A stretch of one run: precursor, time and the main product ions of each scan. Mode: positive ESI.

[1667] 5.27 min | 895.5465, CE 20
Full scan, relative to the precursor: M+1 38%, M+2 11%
(895.5466, 373)
(893.5407, 117)
(618.2443, 138)
(617.2450, 487)
(616.2437, 999)
(615.2415, 833)
(614.2377, 225)
(585.2215, 129)
(584.2208, 248)
(583.2173, 185)
(558.2260, 148)
(557.2246, 507)
(556.2267, 945)
(555.2245, 717)

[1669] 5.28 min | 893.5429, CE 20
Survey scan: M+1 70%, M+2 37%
(893.5403, 465)
(833.5184, 37)
(617.2437, 211)
(616.2428, 555)
(615.2433, 999)
(614.2370, 563)
(585.2177, 62)
(584.2194, 142)
(583.2196, 252)
(582.2097, 35)
(557.2252, 224)
(556.2245, 496)
(555.2228, 946)
(481.1842, 57)

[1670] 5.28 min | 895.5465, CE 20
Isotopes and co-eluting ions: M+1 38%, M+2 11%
(895.5452, 347)
(893.5423, 110)
(618.2455, 135)
(617.2452, 478)
(616.2435, 999)
(615.2413, 835)
(614.2378, 221)
(585.2211, 131)
(584.2206, 259)
(583.2189, 191)
(558.2276, 148)
(557.2251, 527)
(556.2255, 936)
(555.2238, 688)

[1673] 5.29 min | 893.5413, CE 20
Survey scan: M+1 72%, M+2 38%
(893.5420, 433)
(833.5190, 32)
(617.2441, 214)
(616.2437, 537)
(615.2430, 999)
(614.2363, 557)
(585.2190, 62)
(584.2220, 135)
(583.2184, 266)
(582.2051, 36)
(557.2257, 235)
(556.2260, 474)
(555.2230, 978)
(481.1886, 45)

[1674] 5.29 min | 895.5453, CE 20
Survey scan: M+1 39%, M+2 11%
(895.5469, 398)
(893.5436, 137)
(618.2474, 147)
(617.2444, 557)
(616.2443, 997)
(615.2413, 853)
(614.2390, 242)
(585.2227, 148)
(584.2207, 253)
(583.2164, 190)
(558.2264, 172)
(557.2242, 553)
(556.2267, 999)
(555.2236, 757)

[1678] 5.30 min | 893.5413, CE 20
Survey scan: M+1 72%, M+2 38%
(893.5405, 500)
(617.2435, 228)
(616.2433, 571)
(615.2423, 999)
(614.2363, 601)
(585.2191, 57)
(584.2207, 158)
(583.2183, 263)
(558.2281, 31)
(557.2231, 266)
(556.2251, 507)
(555.2228, 947)
(482.1883, 31)
(481.1901, 55)

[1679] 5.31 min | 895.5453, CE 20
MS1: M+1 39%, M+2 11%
(895.5460, 351)
(893.5464, 105)
(618.2462, 131)
(617.2438, 437)
(616.2443, 999)
(615.2437, 777)
(614.2401, 224)
(585.2226, 85)
(584.2207, 225)
(583.2172, 187)
(558.2271, 133)
(557.2242, 511)
(556.2273, 899)
(555.2232, 763)

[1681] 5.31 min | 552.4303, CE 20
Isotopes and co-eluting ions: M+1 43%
(460.3727, 903)
(209.1289, 431)
(199.1478, 999)
(185.1275, 445)
(177.1670, 337)
(171.1157, 509)
(169.1057, 354)
(159.1203, 578)
(157.0842, 537)
(147.1162, 512)
(145.1007, 639)
(121.1005, 404)
(119.0849, 702)
(109.1031, 377)

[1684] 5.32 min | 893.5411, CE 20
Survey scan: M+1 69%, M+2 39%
(893.5414, 493)
(617.2424, 263)
(616.2437, 554)
(615.2433, 999)
(614.2375, 607)
(585.2145, 63)
(584.2258, 116)
(583.2163, 288)
(582.2001, 31)
(558.2201, 31)
(557.2214, 270)
(556.2266, 513)
(555.2244, 996)
(481.1820, 53)

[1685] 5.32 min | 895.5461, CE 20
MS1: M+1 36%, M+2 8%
(895.5454, 358)
(618.2488, 153)
(617.2658, 152)
(617.2411, 390)
(616.2436, 999)
(615.2433, 823)
(614.2391, 200)
(585.2181, 136)
(584.2205, 181)
(583.2195, 158)
(558.2272, 147)
(557.2229, 490)
(556.2241, 929)
(555.2244, 682)

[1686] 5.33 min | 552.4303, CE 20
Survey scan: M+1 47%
(211.1447, 434)
(209.1292, 601)
(199.1411, 528)
(177.1535, 399)
(173.1340, 603)
(171.1122, 663)
(157.1008, 444)
(147.1165, 438)
(145.1046, 602)
(133.1025, 466)
(121.1013, 622)
(119.0825, 999)
(109.1010, 406)
(105.0697, 711)

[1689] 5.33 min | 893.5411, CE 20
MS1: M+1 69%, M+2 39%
(893.5447, 423)
(617.2423, 151)
(616.2452, 534)
(615.2433, 999)
(614.2382, 453)
(585.2293, 61)
(584.2402, 46)
(584.2165, 118)
(583.2200, 278)
(557.2270, 223)
(557.2083, 108)
(556.2261, 485)
(555.2230, 980)
(481.1878, 64)

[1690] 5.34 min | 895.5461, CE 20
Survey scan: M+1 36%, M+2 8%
(895.5484, 389)
(893.5599, 147)
(618.2498, 137)
(617.2437, 443)
(616.2442, 999)
(615.2450, 879)
(614.2369, 154)
(585.2084, 83)
(584.2221, 249)
(583.2152, 193)
(558.2402, 89)
(557.2256, 520)
(556.2247, 893)
(555.2217, 762)

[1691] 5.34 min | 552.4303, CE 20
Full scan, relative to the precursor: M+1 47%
(460.3588, 532)
(211.1493, 410)
(185.1283, 622)
(173.1314, 597)
(171.2195, 585)
(171.1171, 729)
(169.0919, 550)
(157.1035, 737)
(145.1002, 587)
(133.0994, 540)
(121.1024, 515)
(119.0877, 999)
(107.0853, 642)
(105.0685, 462)

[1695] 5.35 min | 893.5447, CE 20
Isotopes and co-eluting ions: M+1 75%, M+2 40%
(893.5336, 456)
(617.2479, 135)
(616.2401, 485)
(615.2428, 977)
(614.2308, 399)
(585.2192, 45)
(584.2252, 105)
(583.2246, 226)
(557.2441, 50)
(557.2251, 131)
(556.2247, 490)
(555.2228, 999)
(483.1710, 45)
(481.1850, 55)

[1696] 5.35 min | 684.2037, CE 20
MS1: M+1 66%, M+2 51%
(684.2042, 123)
(431.0931, 176)
(430.0959, 297)
(429.0851, 831)
(400.9834, 132)
(355.0673, 436)
(343.0122, 134)
(342.0191, 338)
(341.0182, 999)
(281.0507, 173)
(266.9916, 146)
(221.0823, 466)
(207.0338, 240)
(147.0668, 278)

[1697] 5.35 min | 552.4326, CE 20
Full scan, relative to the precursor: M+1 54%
(329.2299, 599)
(270.8392, 612)
(209.1294, 557)
(199.1493, 567)
(173.1322, 554)
(171.1190, 596)
(161.1360, 633)
(159.1196, 667)
(157.1018, 800)
(135.1067, 521)
(133.0993, 697)
(121.0987, 999)
(119.0861, 722)
(107.0843, 612)

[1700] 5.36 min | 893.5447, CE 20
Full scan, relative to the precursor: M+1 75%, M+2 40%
(893.5384, 411)
(833.5189, 39)
(620.1680, 39)
(617.2469, 223)
(616.2514, 360)
(615.2432, 878)
(614.2395, 361)
(584.2238, 121)
(583.2202, 208)
(557.2242, 143)
(556.2270, 484)
(555.2219, 999)
(555.1744, 85)
(481.1822, 95)

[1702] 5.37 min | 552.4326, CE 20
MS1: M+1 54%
(254.2056, 281)
(211.1446, 353)
(199.1487, 382)
(185.1294, 287)
(176.1437, 338)
(175.1491, 709)
(174.1404, 245)
(159.1178, 386)
(147.1101, 999)
(145.1063, 487)
(143.0802, 242)
(133.1002, 954)
(121.1009, 250)
(119.0863, 468)

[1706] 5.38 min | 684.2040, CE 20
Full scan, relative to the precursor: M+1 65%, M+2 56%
(431.0882, 151)
(430.0862, 239)
(429.1068, 113)
(429.0880, 494)
(356.0718, 147)
(355.0664, 276)
(342.0269, 120)
(342.0110, 108)
(341.0168, 999)
(281.0533, 180)
(267.0002, 136)
(221.0818, 442)
(207.0321, 119)
(147.0650, 237)

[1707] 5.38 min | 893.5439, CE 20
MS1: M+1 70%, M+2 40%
(893.5489, 285)
(617.2413, 98)
(616.2474, 390)
(615.2438, 999)
(614.2603, 135)
(614.2333, 346)
(584.2241, 104)
(583.2245, 128)
(583.1982, 55)
(557.2387, 64)
(557.2100, 84)
(556.2647, 66)
(556.2248, 438)
(555.2284, 890)

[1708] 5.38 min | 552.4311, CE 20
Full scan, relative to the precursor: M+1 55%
(460.3679, 511)
(197.1289, 442)
(195.1135, 418)
(185.1281, 775)
(175.1378, 573)
(173.1326, 521)
(169.0958, 450)
(161.1270, 447)
(157.1014, 494)
(147.1176, 467)
(145.0992, 456)
(133.1033, 999)
(121.1020, 543)
(119.0892, 915)

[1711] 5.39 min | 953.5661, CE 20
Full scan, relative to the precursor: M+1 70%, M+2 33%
(953.5590, 407)
(894.5464, 114)
(893.5287, 99)
(675.2776, 229)
(675.2341, 284)
(631.2281, 284)
(630.2264, 515)
(629.2242, 999)
(616.2522, 358)
(615.2419, 149)
(601.2266, 329)
(589.2521, 145)
(588.2621, 397)
(556.1945, 86)

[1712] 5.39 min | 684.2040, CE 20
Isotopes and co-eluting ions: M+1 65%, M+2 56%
(430.0917, 237)
(429.0856, 702)
(400.9832, 119)
(357.0753, 107)
(355.0675, 533)
(342.0156, 357)
(341.0162, 999)
(281.0529, 202)
(267.9950, 126)
(267.0072, 103)
(266.9955, 129)
(221.0838, 403)
(207.0349, 197)
(147.0648, 182)

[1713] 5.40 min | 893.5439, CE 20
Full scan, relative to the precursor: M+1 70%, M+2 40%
(893.5391, 419)
(617.2565, 122)
(616.2655, 137)
(616.2451, 346)
(615.2430, 999)
(614.2389, 299)
(609.5795, 49)
(584.2117, 82)
(583.2259, 223)
(557.2333, 162)
(556.2465, 167)
(556.2199, 241)
(555.2224, 912)
(481.1846, 80)

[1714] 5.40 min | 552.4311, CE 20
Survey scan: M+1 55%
(552.4322, 440)
(460.3800, 390)
(241.1779, 639)
(185.1286, 406)
(171.1156, 569)
(159.1151, 613)
(157.0963, 467)
(145.0975, 493)
(143.0866, 864)
(133.0961, 735)
(121.1018, 561)
(119.0829, 999)
(107.0888, 796)
(105.0673, 382)

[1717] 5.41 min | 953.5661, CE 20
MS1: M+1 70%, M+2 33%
(953.5588, 497)
(896.5385, 143)
(894.5668, 154)
(893.5374, 287)
(821.5363, 257)
(630.2302, 394)
(629.2246, 999)
(629.1898, 257)
(615.2352, 457)
(601.2279, 218)
(589.2629, 297)
(588.2566, 433)
(544.2406, 173)
(543.2286, 429)

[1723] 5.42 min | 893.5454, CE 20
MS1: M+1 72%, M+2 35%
(893.5479, 361)
(833.5361, 118)
(617.2256, 153)
(616.2495, 517)
(615.2413, 890)
(614.2418, 375)
(614.2134, 81)
(585.2282, 82)
(584.2213, 91)
(583.2156, 218)
(557.2202, 215)
(556.2245, 398)
(555.2219, 999)
(480.8404, 112)

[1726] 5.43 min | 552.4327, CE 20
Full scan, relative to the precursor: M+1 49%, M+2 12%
(460.3766, 576)
(239.1808, 380)
(197.1301, 999)
(177.1583, 575)
(173.1353, 364)
(171.1203, 845)
(161.1359, 503)
(159.1178, 676)
(157.1000, 407)
(143.0836, 416)
(133.1021, 425)
(121.1003, 527)
(119.0833, 524)
(109.1012, 931)

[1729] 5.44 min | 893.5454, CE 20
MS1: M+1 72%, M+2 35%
(893.5323, 252)
(617.2661, 130)
(616.2528, 484)
(615.2438, 796)
(614.6909, 101)
(614.2465, 289)
(614.2210, 194)
(584.2262, 101)
(583.2369, 72)
(583.2155, 163)
(557.2277, 104)
(556.2233, 389)
(555.2211, 999)
(481.1807, 54)

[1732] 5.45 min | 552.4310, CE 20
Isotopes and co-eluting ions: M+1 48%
(266.1972, 608)
(213.1474, 371)
(185.1316, 624)
(177.1615, 378)
(175.1503, 329)
(171.1163, 698)
(161.1340, 597)
(157.1012, 466)
(147.1178, 476)
(145.1028, 409)
(133.0999, 999)
(121.0987, 614)
(119.0855, 827)
(105.0719, 392)

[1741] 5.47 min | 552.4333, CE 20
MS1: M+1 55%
(460.3747, 753)
(275.1929, 512)
(267.2069, 646)
(219.1083, 398)
(185.1263, 704)
(183.1131, 690)
(177.1597, 427)
(173.1321, 872)
(161.1343, 437)
(159.1141, 420)
(145.0997, 609)
(133.0995, 692)
(120.0879, 999)
(119.0863, 868)

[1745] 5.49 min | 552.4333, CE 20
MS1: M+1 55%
(460.3627, 565)
(235.1472, 597)
(209.1362, 548)
(199.1507, 539)
(197.1363, 999)
(185.1332, 787)
(183.1177, 524)
(181.0996, 519)
(171.1219, 559)
(157.1112, 649)
(147.1193, 675)
(145.0984, 562)
(121.1058, 618)
(119.0877, 687)

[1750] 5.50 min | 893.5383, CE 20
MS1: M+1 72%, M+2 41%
(893.5433, 185)
(617.2464, 88)
(617.2148, 27)
(616.2432, 502)
(615.2418, 999)
(614.2361, 912)
(587.2362, 23)
(584.2308, 22)
(583.2153, 67)
(557.2213, 184)
(556.2284, 404)
(555.2216, 768)
(482.1784, 31)
(481.1881, 66)

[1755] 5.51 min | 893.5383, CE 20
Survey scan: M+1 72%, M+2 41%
(893.5412, 158)
(617.2404, 127)
(616.2415, 448)
(615.2437, 925)
(614.2374, 999)
(587.2438, 25)
(583.2280, 20)
(582.2165, 22)
(557.2247, 150)
(556.2230, 346)
(555.2217, 756)
(543.7895, 27)
(482.1766, 23)
(481.1826, 59)

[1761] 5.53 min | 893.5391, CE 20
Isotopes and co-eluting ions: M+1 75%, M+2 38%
(893.5390, 196)
(617.2405, 118)
(616.2432, 435)
(615.2411, 956)
(614.2360, 999)
(587.2503, 17)
(583.2222, 19)
(582.2113, 25)
(558.2366, 18)
(557.2253, 159)
(556.2253, 363)
(555.2239, 647)
(482.1971, 29)
(481.1848, 74)

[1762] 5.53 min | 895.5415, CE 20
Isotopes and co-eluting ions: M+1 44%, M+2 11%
(895.5462, 166)
(618.2381, 63)
(617.2650, 125)
(617.2413, 263)
(616.2418, 843)
(615.2404, 999)
(614.2374, 515)
(583.2140, 38)
(558.2360, 72)
(557.2245, 343)
(556.2246, 535)
(555.2234, 393)
(482.1869, 43)
(481.1780, 35)

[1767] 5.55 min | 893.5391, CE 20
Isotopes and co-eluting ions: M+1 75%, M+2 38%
(893.5409, 210)
(617.2443, 173)
(616.2415, 483)
(615.2418, 999)
(614.2369, 951)
(587.2404, 22)
(583.2267, 27)
(582.2159, 20)
(557.2291, 146)
(556.2267, 332)
(555.2231, 658)
(555.1002, 16)
(482.1938, 32)
(481.1844, 51)

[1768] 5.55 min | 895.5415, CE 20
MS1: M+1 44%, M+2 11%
(895.5445, 123)
(893.5846, 23)
(893.5397, 27)
(618.2399, 99)
(617.2456, 358)
(616.2416, 745)
(615.2402, 999)
(614.2404, 511)
(558.2299, 86)
(557.2219, 275)
(556.2228, 474)
(555.2224, 438)
(482.1936, 45)
(481.1864, 35)

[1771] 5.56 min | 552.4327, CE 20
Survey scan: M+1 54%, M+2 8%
(449.3637, 797)
(354.2286, 698)
(211.1332, 495)
(209.1300, 390)
(187.1538, 551)
(160.0560, 418)
(149.1074, 370)
(147.1206, 560)
(145.1013, 999)
(135.1231, 370)
(133.1041, 935)
(123.1169, 689)
(121.0997, 758)
(119.0864, 737)

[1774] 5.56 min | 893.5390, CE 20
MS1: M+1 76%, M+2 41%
(893.5374, 170)
(833.5197, 18)
(617.2432, 112)
(617.2087, 44)
(616.2391, 513)
(615.2401, 922)
(614.2343, 999)
(584.2227, 20)
(583.2142, 20)
(557.2234, 164)
(556.2272, 338)
(555.2222, 663)
(482.1837, 26)
(481.1838, 56)

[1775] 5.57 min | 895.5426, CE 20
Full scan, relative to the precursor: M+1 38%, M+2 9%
(895.5442, 136)
(618.2532, 84)
(617.2432, 301)
(616.2389, 819)
(615.2399, 999)
(614.2369, 540)
(584.2076, 34)
(558.2279, 73)
(557.2241, 300)
(556.2261, 559)
(555.2249, 476)
(483.1892, 50)
(482.1827, 39)
(481.1792, 32)

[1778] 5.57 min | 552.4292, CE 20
(460.3566, 955)
(346.2708, 679)
(268.1867, 497)
(209.1328, 624)
(195.1173, 462)
(185.1351, 552)
(182.1048, 486)
(175.1447, 469)
(173.1334, 999)
(159.1139, 510)
(143.0870, 502)
(132.0948, 789)
(119.0880, 600)
(105.0736, 475)

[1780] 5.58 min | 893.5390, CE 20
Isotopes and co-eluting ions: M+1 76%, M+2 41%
(893.5377, 210)
(834.5330, 18)
(617.2449, 123)
(616.2391, 498)
(615.2396, 999)
(614.2358, 997)
(583.2229, 18)
(557.2299, 113)
(557.2025, 65)
(556.2227, 352)
(555.2243, 693)
(482.1895, 37)
(481.2003, 45)
(481.1793, 50)

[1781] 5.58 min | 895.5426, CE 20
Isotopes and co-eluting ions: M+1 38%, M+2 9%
(895.5322, 82)
(893.5302, 47)
(618.2485, 68)
(617.2428, 314)
(616.2385, 808)
(615.2393, 999)
(614.2345, 419)
(558.2290, 78)
(557.2224, 305)
(556.2236, 612)
(555.2424, 102)
(555.2207, 320)
(482.1857, 47)
(481.1880, 75)

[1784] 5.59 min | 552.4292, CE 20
(256.1732, 201)
(220.1891, 300)
(203.1420, 188)
(197.1305, 279)
(187.1421, 331)
(175.1519, 999)
(159.1170, 214)
(146.1026, 414)
(143.0922, 255)
(137.1365, 211)
(133.0967, 279)
(119.0898, 222)
(119.0542, 266)
(105.0735, 212)

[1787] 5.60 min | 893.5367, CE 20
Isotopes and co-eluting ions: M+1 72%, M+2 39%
(893.5358, 237)
(617.2490, 93)
(617.2145, 35)
(616.2463, 282)
(616.2219, 158)
(615.4283, 51)
(615.2378, 963)
(614.2370, 999)
(557.2202, 126)
(556.2244, 301)
(556.1761, 42)
(555.2240, 660)
(482.1845, 26)
(481.1874, 58)

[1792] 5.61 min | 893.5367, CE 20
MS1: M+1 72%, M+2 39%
(893.5344, 219)
(617.2464, 86)
(616.2614, 184)
(616.2311, 315)
(615.2401, 944)
(614.2365, 999)
(583.2139, 53)
(557.2303, 88)
(557.1996, 106)
(556.2275, 264)
(556.2039, 100)
(555.2230, 550)
(482.1542, 44)
(481.1996, 50)

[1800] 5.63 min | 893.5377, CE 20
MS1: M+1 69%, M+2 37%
(893.5400, 267)
(617.2361, 112)
(616.2817, 63)
(616.2390, 536)
(615.2391, 999)
(614.2357, 958)
(614.1639, 85)
(582.2172, 45)
(557.2260, 49)
(557.1997, 39)
(556.2273, 307)
(555.2216, 787)
(482.1865, 40)
(481.1782, 57)

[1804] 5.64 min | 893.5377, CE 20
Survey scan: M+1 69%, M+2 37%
(893.5405, 242)
(833.5546, 44)
(617.2445, 95)
(616.2384, 523)
(615.2457, 735)
(614.2377, 999)
(599.2410, 45)
(584.2266, 42)
(583.2219, 80)
(582.2054, 64)
(557.2291, 206)
(556.2421, 172)
(556.2195, 272)
(555.2219, 650)

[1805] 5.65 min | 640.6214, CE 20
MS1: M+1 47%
(640.6150, 573)
(623.6177, 305)
(622.6230, 999)
(622.5945, 355)
(604.5730, 125)
(604.5507, 147)
(300.2934, 303)
(283.2834, 146)
(282.2904, 163)
(282.2761, 96)
(270.2816, 109)
(264.2804, 168)
(264.2624, 201)
(264.2446, 222)

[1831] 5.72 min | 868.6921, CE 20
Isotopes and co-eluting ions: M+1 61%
(594.2721, 195)
(593.2800, 999)
(593.2305, 233)
(592.2862, 122)
(592.2604, 390)
(534.2681, 176)
(533.2484, 523)
(533.2080, 124)
(409.3961, 150)
(409.3746, 308)
(407.2791, 218)
(231.2089, 154)
(191.1802, 180)
(184.0747, 666)

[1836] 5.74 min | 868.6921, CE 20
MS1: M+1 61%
(868.6846, 183)
(854.9066, 166)
(687.6302, 134)
(594.2974, 135)
(593.2838, 999)
(592.2703, 438)
(533.2563, 586)
(410.3919, 145)
(409.3842, 420)
(407.2762, 181)
(328.3058, 147)
(327.2942, 276)
(191.1775, 122)
(184.0755, 692)

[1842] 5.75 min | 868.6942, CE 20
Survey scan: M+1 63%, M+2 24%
(868.7048, 148)
(595.2644, 54)
(594.2762, 219)
(593.2764, 999)
(592.2616, 330)
(534.2753, 75)
(533.2572, 438)
(425.2946, 54)
(409.3821, 313)
(371.2605, 61)
(271.2310, 51)
(191.1767, 55)
(184.0750, 342)
(147.1037, 68)

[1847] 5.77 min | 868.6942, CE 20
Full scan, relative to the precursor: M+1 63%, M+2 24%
(595.2903, 63)
(594.2816, 179)
(593.2768, 999)
(592.2985, 94)
(592.2668, 229)
(534.2537, 124)
(533.2561, 458)
(426.2874, 92)
(409.3840, 262)
(409.2939, 95)
(407.2867, 62)
(389.2686, 61)
(191.1827, 76)
(184.0752, 378)

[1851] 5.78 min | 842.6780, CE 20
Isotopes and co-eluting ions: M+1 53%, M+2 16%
(842.6697, 96)
(407.2758, 26)
(389.2765, 30)
(385.3605, 43)
(384.3699, 361)
(383.3668, 999)
(327.2992, 28)
(243.2076, 28)
(201.1691, 44)
(184.0756, 333)
(175.1523, 56)
(161.1330, 52)
(147.1169, 49)
(135.1166, 86)

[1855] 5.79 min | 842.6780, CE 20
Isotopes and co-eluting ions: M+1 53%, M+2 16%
(842.6713, 118)
(407.2788, 28)
(385.3791, 40)
(384.3680, 272)
(383.3643, 999)
(247.2432, 31)
(243.2143, 35)
(203.1700, 29)
(184.0750, 431)
(175.1520, 43)
(161.1336, 64)
(149.1337, 31)
(147.1204, 34)
(135.1191, 73)

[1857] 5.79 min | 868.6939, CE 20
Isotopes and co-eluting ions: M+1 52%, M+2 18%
(594.3083, 132)
(594.2719, 134)
(593.2772, 999)
(592.2703, 460)
(534.2626, 161)
(533.2548, 665)
(410.3929, 94)
(409.3817, 398)
(325.2896, 78)
(285.2509, 101)
(205.1923, 117)
(184.0738, 361)
(163.1486, 76)
(125.1264, 92)

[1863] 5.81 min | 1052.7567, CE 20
(1052.7455, 906)
(614.4825, 203)
(613.4902, 421)
(595.4537, 186)
(461.2978, 105)
(423.2707, 154)
(336.2710, 154)
(335.2563, 999)
(333.2428, 132)
(261.2155, 289)
(167.1464, 178)
(149.1312, 99)
(137.1333, 106)
(109.1001, 110)

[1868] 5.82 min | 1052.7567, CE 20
(1052.7543, 697)
(614.4950, 125)
(613.4817, 295)
(596.4602, 78)
(595.4900, 83)
(337.2693, 111)
(336.2591, 177)
(335.2607, 999)
(333.2431, 70)
(288.0635, 81)
(261.2217, 172)
(259.2063, 68)
(147.1180, 78)
(139.0732, 88)

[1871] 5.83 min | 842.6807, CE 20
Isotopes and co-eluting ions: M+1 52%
(659.6028, 148)
(407.2863, 86)
(385.3706, 42)
(384.3683, 342)
(383.3651, 999)
(317.2504, 33)
(257.2226, 52)
(243.2155, 34)
(189.1602, 65)
(184.0730, 772)
(184.0522, 46)
(161.1302, 126)
(147.1125, 174)
(135.1205, 59)

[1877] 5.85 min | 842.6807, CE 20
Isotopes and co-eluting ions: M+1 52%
(842.6684, 297)
(384.3651, 223)
(383.3748, 351)
(383.3571, 651)
(247.2426, 52)
(243.1983, 50)
(215.1760, 78)
(189.1727, 64)
(185.0842, 45)
(185.0712, 46)
(184.0760, 999)
(149.1265, 64)
(147.1207, 51)
(135.1163, 58)

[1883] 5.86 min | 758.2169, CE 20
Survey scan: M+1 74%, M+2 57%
(758.2255, 135)
(504.1076, 101)
(503.1069, 208)
(429.0848, 279)
(355.0685, 182)
(342.0122, 126)
(341.0168, 424)
(326.9664, 103)
(282.0516, 348)
(281.0530, 999)
(221.0850, 351)
(207.0335, 141)
(184.0717, 304)
(147.0667, 285)

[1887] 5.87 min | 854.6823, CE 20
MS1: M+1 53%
(694.6844, 443)
(694.6451, 245)
(676.6330, 390)
(407.2895, 227)
(397.3860, 755)
(397.3615, 183)
(396.3675, 591)
(395.3693, 999)
(389.2644, 273)
(255.2131, 334)
(184.0741, 363)
(161.1351, 197)
(147.1211, 180)
(139.1509, 180)

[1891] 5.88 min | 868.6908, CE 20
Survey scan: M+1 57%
(868.6909, 118)
(593.2976, 370)
(593.2634, 679)
(592.2729, 254)
(592.2504, 160)
(533.2534, 574)
(410.3860, 289)
(409.3793, 950)
(407.2840, 123)
(359.2468, 162)
(243.2064, 124)
(217.1925, 201)
(184.0742, 999)
(109.1056, 110)

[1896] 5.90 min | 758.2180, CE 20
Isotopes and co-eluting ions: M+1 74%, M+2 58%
(758.2147, 140)
(504.1012, 100)
(503.1078, 236)
(429.0935, 109)
(356.0751, 107)
(355.0663, 267)
(342.0132, 105)
(341.0176, 302)
(326.9664, 98)
(282.0534, 275)
(281.0526, 999)
(221.0833, 311)
(184.0736, 240)
(147.0678, 252)

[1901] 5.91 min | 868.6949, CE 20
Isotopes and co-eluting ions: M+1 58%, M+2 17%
(868.6906, 110)
(755.6470, 49)
(716.5386, 134)
(593.2714, 791)
(592.2695, 340)
(533.2534, 363)
(410.3897, 52)
(410.3726, 74)
(409.3785, 273)
(407.2936, 62)
(327.3045, 105)
(184.0739, 999)
(163.1411, 97)
(109.1073, 48)

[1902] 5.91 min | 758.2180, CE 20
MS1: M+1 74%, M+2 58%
(758.2141, 254)
(504.1076, 128)
(503.1010, 147)
(429.0955, 120)
(429.0745, 221)
(415.0355, 134)
(341.0164, 426)
(283.0392, 175)
(282.0538, 301)
(281.0504, 999)
(221.0842, 295)
(207.0358, 111)
(184.0749, 328)
(147.0655, 195)

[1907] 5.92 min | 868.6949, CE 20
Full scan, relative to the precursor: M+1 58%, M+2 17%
(868.6873, 208)
(594.2839, 54)
(593.2752, 899)
(592.2535, 253)
(534.2590, 76)
(533.2705, 135)
(533.2367, 590)
(411.3487, 56)
(409.3809, 266)
(391.9141, 55)
(389.2828, 53)
(345.2462, 74)
(185.0793, 73)
(184.0752, 999)

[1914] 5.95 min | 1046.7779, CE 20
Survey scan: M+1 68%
(575.5049, 155)
(437.2560, 110)
(416.2660, 136)
(415.2700, 999)
(415.2406, 105)
(397.2523, 124)
(337.2767, 201)
(337.2595, 104)
(335.2585, 79)
(313.2754, 266)
(239.2450, 249)
(239.2298, 425)
(237.2223, 116)
(177.1206, 88)

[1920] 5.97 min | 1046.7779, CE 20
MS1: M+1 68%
(1046.7759, 544)
(575.5091, 206)
(437.2496, 386)
(415.2703, 999)
(383.2256, 173)
(338.2709, 243)
(337.2713, 380)
(335.2528, 233)
(313.2715, 459)
(303.2317, 304)
(261.2222, 259)
(239.2390, 464)
(225.1575, 155)
(159.0345, 316)

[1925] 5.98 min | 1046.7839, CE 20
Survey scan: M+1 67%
(1046.7683, 330)
(575.4948, 613)
(439.2720, 321)
(437.2595, 436)
(437.2408, 261)
(419.2415, 252)
(415.2769, 882)
(415.2546, 529)
(355.2317, 307)
(337.2740, 999)
(313.2716, 429)
(261.2220, 287)
(239.2342, 793)
(213.0706, 222)

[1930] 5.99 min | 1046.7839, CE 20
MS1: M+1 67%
(616.4511, 613)
(439.2637, 581)
(437.2433, 663)
(419.2422, 596)
(415.2782, 798)
(383.2208, 772)
(353.1835, 550)
(337.2733, 999)
(335.2552, 398)
(313.2845, 716)
(313.2667, 471)
(303.2309, 395)
(263.2369, 470)
(239.2303, 585)

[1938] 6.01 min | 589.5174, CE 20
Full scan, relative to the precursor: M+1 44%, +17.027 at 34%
(505.5081, 27)
(505.4877, 17)
(505.2333, 29)
(443.1324, 16)
(151.1466, 16)
(144.0003, 27)
(128.0490, 56)
(127.0416, 999)
(127.0299, 166)
(111.0045, 48)

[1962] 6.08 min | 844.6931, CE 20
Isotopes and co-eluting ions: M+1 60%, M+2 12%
(410.3749, 221)
(409.3832, 999)
(401.2877, 608)
(384.3831, 245)
(383.3671, 690)
(257.2230, 291)
(217.1946, 191)
(205.1920, 161)
(203.1800, 223)
(191.1791, 160)
(184.0753, 938)
(149.1332, 240)
(135.1196, 210)
(109.0992, 507)

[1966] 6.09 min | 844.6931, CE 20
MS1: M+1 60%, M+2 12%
(410.4089, 119)
(410.3863, 161)
(409.3743, 411)
(401.2859, 322)
(384.3545, 280)
(383.3637, 999)
(257.2314, 143)
(217.2002, 140)
(205.1989, 104)
(189.1654, 121)
(184.0809, 154)
(184.0706, 327)
(175.1503, 125)
(109.1043, 117)

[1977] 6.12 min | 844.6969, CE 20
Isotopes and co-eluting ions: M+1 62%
(844.6870, 873)
(659.5998, 198)
(410.3820, 393)
(409.3906, 616)
(409.3734, 565)
(402.2946, 258)
(401.2817, 936)
(384.3712, 572)
(383.3741, 822)
(383.3531, 618)
(239.2330, 224)
(217.1960, 267)
(184.0767, 999)
(175.1462, 497)

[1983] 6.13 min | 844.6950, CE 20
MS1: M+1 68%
(844.6944, 128)
(659.5612, 96)
(410.3859, 197)
(409.3879, 308)
(409.3652, 267)
(402.2897, 102)
(401.2970, 170)
(401.2787, 221)
(384.3690, 103)
(383.3659, 999)
(184.0709, 370)
(175.1425, 170)
(149.1339, 106)
(109.1059, 175)

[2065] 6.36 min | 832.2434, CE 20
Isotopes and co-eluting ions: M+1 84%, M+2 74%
(832.2393, 210)
(400.9863, 76)
(357.0680, 211)
(356.0746, 381)
(356.0606, 134)
(355.0684, 999)
(341.0177, 205)
(282.0513, 155)
(281.0518, 490)
(266.9997, 134)
(221.0896, 228)
(221.0785, 216)
(207.0261, 135)
(147.0647, 94)

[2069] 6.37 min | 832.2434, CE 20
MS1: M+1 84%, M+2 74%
(832.2521, 134)
(503.1143, 67)
(415.0396, 78)
(357.0653, 127)
(356.0722, 315)
(355.0679, 999)
(341.0188, 140)
(283.0473, 61)
(282.0588, 71)
(281.0515, 460)
(266.9989, 100)
(223.0760, 68)
(221.0850, 380)
(207.0306, 68)

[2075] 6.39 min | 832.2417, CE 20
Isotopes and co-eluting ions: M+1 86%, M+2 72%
(832.2401, 220)
(429.0880, 118)
(415.0350, 73)
(357.0586, 89)
(356.0674, 323)
(355.0688, 999)
(342.0216, 69)
(341.0164, 155)
(282.0470, 110)
(281.0502, 452)
(266.9989, 122)
(221.0839, 345)
(207.0302, 99)
(147.0662, 84)

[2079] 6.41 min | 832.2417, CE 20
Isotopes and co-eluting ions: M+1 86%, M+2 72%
(832.2502, 183)
(429.0834, 120)
(357.0630, 157)
(356.0718, 276)
(355.0694, 999)
(342.0177, 91)
(341.0183, 170)
(295.1064, 57)
(282.0531, 100)
(281.0501, 534)
(267.0000, 168)
(222.0841, 78)
(221.0826, 443)
(147.0648, 139)

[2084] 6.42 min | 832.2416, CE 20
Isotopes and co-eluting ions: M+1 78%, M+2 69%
(832.2348, 136)
(503.1123, 71)
(357.0640, 135)
(356.0698, 357)
(355.0689, 999)
(341.0038, 92)
(282.0510, 141)
(281.0491, 488)
(281.0334, 122)
(266.9987, 118)
(222.0832, 83)
(221.0845, 306)
(207.0309, 88)
(147.0640, 189)

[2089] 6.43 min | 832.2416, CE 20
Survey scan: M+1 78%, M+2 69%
(832.2375, 199)
(422.2727, 114)
(415.0338, 77)
(357.0656, 107)
(356.0709, 348)
(355.0689, 999)
(341.0201, 119)
(295.1053, 89)
(282.0504, 81)
(281.0494, 635)
(266.9989, 94)
(221.0834, 356)
(207.0303, 78)
(147.0649, 119)

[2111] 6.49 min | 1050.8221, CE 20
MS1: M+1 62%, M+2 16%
(1050.8090, 190)
(601.5168, 208)
(441.2970, 158)
(441.2745, 236)
(416.2723, 225)
(415.2720, 999)
(397.2663, 123)
(339.2824, 143)
(337.2832, 119)
(337.2669, 121)
(313.2786, 190)
(305.2455, 132)
(239.2342, 575)
(239.2143, 249)

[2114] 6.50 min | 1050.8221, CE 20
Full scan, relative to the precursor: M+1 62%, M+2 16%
(1050.8246, 212)
(753.5535, 107)
(601.5170, 136)
(575.5051, 82)
(441.2782, 195)
(416.2794, 101)
(415.2704, 999)
(397.2642, 120)
(340.2885, 89)
(339.2831, 177)
(337.2689, 99)
(313.2677, 111)
(239.2357, 457)
(123.1204, 191)

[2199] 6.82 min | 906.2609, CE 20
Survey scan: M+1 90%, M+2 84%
(906.2640, 223)
(431.0841, 157)
(430.0969, 165)
(430.0733, 248)
(429.0899, 999)
(356.0682, 305)
(355.0723, 821)
(341.0244, 251)
(341.0065, 310)
(324.9797, 199)
(282.0565, 147)
(281.0503, 529)
(221.0836, 510)
(147.0644, 192)

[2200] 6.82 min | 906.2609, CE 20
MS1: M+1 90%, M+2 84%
(906.2582, 318)
(431.0784, 219)
(430.0980, 314)
(430.0795, 217)
(429.0870, 765)
(429.0662, 204)
(357.0670, 220)
(356.0698, 242)
(355.0693, 999)
(342.0203, 213)
(341.0199, 753)
(281.0519, 552)
(266.9956, 250)
(221.0849, 485)

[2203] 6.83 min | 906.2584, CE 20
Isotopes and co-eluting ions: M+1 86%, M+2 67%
(906.2502, 321)
(431.1013, 141)
(430.0909, 312)
(429.0897, 863)
(356.0792, 152)
(356.0562, 342)
(355.0692, 999)
(342.0269, 163)
(341.0160, 564)
(281.0496, 396)
(267.0000, 124)
(221.0847, 607)
(207.0310, 115)
(147.0647, 174)

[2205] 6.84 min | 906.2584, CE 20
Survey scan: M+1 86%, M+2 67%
(906.2596, 257)
(431.0799, 147)
(430.0849, 445)
(429.0885, 999)
(357.0765, 108)
(356.0645, 290)
(355.0684, 885)
(342.0157, 190)
(341.0164, 549)
(281.0527, 374)
(222.0786, 110)
(221.0841, 505)
(207.0334, 196)
(147.0651, 148)

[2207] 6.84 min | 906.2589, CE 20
(906.2521, 430)
(431.0866, 128)
(430.0920, 335)
(429.0889, 954)
(356.0701, 235)
(355.0685, 999)
(342.0168, 221)
(341.0176, 550)
(295.1026, 116)
(281.0522, 571)
(267.0001, 132)
(221.0837, 575)
(207.0372, 144)
(147.0646, 115)

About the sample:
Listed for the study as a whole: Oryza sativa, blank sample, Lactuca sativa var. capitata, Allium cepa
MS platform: Waters Xevo G2 Q-Tof
This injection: tissue: leaf, stem; cultivar: Early income; growth med: soil (Bonsol II, promix and vermiculite); organism: Lactuca sativa var. capitata
Project: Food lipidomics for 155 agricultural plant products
